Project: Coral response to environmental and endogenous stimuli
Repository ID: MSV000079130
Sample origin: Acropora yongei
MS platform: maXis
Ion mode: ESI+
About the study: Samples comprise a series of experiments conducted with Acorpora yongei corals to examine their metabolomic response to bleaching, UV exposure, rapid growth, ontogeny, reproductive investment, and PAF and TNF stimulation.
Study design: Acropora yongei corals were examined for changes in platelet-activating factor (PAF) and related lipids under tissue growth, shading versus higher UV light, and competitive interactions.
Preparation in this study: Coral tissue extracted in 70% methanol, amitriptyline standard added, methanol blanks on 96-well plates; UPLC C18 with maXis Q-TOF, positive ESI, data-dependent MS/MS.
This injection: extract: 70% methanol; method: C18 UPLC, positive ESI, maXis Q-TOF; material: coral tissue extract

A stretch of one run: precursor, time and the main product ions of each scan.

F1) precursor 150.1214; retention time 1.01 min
Ion m/z   Int.
93.073    17
104.048   14
106.065   18
117.057   10
118.063   9
118.984   11
119.075   19
120.080   13
121.026   13
122.093   17
132.079   14
134.095   73
135.104   100
136.111   27

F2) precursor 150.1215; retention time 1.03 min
Ion m/z   Int.
58.924    11
63.050    9
92.904    11
94.064    12
107.072   21
116.930   10
118.061   8
120.074   11
121.083   13
122.044   5
134.065   11
134.096   61
135.104   100
136.108   17

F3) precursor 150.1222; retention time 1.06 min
Ion m/z   Int.
108.081   9
118.065   12
120.081   28
121.084   11
122.097   10
134.096   51
134.944   8
135.104   100
136.110   15
139.935   5
148.109   7

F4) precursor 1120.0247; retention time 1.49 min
Ion m/z   Int.
197.081   15
199.056   100
200.059   17
263.097   10
905.097   18
909.755   5
921.075   12
943.987   23
944.960   8
945.032   6
950.675   9
974.012   7

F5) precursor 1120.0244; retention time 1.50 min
Ion m/z   Int.
107.965   11
183.103   13
195.097   22
199.056   100
200.059   13
851.758   13
858.270   18
931.542   11
943.967   18
944.010   10
946.036   10
966.561   11
980.121   9
1035.089  8

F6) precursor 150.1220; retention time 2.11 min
Ion m/z   Int.
94.063    13
107.076   9
118.063   8
120.081   20
121.077   8
122.014   9
122.093   7
127.053   6
134.095   31
134.127   10
135.104   100
135.129   13
136.104   8
148.083   8

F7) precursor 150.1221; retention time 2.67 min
Ion m/z   Int.
93.063    13
104.048   12
105.059   12
106.065   16
107.086   15
107.140   9
118.067   13
120.081   25
120.104   11
121.083   8
134.096   51
134.940   12
135.104   100
136.107   36

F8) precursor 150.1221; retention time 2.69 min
Ion m/z   Int.
91.053    8
94.068    5
106.065   8
107.075   14
120.081   15
121.088   8
131.020   6
134.096   44
134.123   6
135.103   100
136.108   14
148.114   9

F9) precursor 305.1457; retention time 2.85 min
Ion m/z   Int.
95.047    76
98.975    82
104.107   74
124.993   77
150.099   89
165.039   96
171.035   86
177.055   100
193.067   77
198.915   80
200.028   86
227.881   77
238.880   74
243.116   81

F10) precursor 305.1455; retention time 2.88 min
Ion m/z   Int.
109.064   80
119.016   85
120.050   84
131.091   78
136.062   86
175.074   88
180.947   69
197.098   74
204.987   73
211.052   70
226.906   70
228.958   78
237.949   100
278.896   84

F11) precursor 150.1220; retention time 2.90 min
Ion m/z   Int.
106.065   5
107.071   10
120.080   19
134.096   52
134.942   5
135.103   100
136.106   6

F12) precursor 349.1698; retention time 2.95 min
Ion m/z   Int.
107.051   54
109.066   64
118.085   100
137.031   55
152.971   62
153.054   61
159.078   60
162.929   61
183.069   52
205.042   57
230.043   54
235.002   54
237.008   55
255.049   53
